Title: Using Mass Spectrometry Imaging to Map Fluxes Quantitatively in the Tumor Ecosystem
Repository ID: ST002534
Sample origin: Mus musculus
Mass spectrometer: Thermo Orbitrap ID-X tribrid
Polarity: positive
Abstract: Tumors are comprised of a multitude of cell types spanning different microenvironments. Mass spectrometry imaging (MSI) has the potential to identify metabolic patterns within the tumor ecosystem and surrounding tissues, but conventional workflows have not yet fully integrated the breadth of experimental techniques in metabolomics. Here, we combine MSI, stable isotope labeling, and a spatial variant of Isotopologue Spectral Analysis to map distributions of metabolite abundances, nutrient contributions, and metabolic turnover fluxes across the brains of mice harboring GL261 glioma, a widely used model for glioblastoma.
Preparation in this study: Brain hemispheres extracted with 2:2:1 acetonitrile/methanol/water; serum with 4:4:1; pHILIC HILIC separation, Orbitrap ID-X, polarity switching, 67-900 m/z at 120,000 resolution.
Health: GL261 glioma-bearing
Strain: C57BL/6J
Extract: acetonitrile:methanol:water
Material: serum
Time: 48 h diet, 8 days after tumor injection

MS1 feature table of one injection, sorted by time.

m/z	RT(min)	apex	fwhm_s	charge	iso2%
423.986	8.27	1.7e4	11	-	-
484.956	8.27	1.6e4	9	-	-
176.963	8.27	1.3e4	30	-	-
176.980	8.27	1.3e4	39	-	-
202.997	8.27	1.2e4	13	-	-
218.975	8.27	8.2e3	22	-	-
472.872	8.27	7.9e3	11	-	-
411.902	8.27	7.6e3	9	-	-
369.962	8.30	1.2e5	13	-	-
199.987	8.30	6.6e4	37	-	-
337.935	8.30	3.2e4	13	-	-
545.926	8.30	3.0e4	13	-	-
660.920	8.30	1.8e4	11	-	-
97.005	8.30	1.6e4	24	-	-
836.884	8.30	8.4e3	9	-	-
353.912	8.30	6.0e3	9	-	-
88.234	8.30	5.5e3	17	-	-
276.155	8.34	2.5e4	11	-	-
176.978	8.34	1.9e4	37	-	-
352.948	8.34	1.7e4	30	-	-
275.988	8.34	1.4e4	37	-	-
95.997	8.34	1.2e4	35	-	-
304.161	8.34	1.2e4	11	-	-
176.982	8.34	1.2e4	24	-	-
259.975	8.34	1.1e4	30	-	-
176.977	8.38	3.5e4	19	-	-
721.890	8.38	2.1e4	17	-	-
277.159	8.38	1.5e4	11	-	-
392.915	8.38	1.5e4	61	-	-
158.957	8.38	8.7e3	15	-	-
217.998	8.38	8.7e3	55	-	-
144.138	8.38	7.1e3	44	-	-
88.233	8.38	6.8e3	32	-	-
167.118	8.38	6.1e3	24	-	-
128.143	8.38	5.7e3	30	-	-
219.138	8.38	5.5e3	37	-	-
171.121	8.38	5.1e3	15	-	-
239.967	8.41	6.0e4	57	1	16
374.905	8.41	4.9e4	39	1	-
550.869	8.41	2.0e4	43	-	-
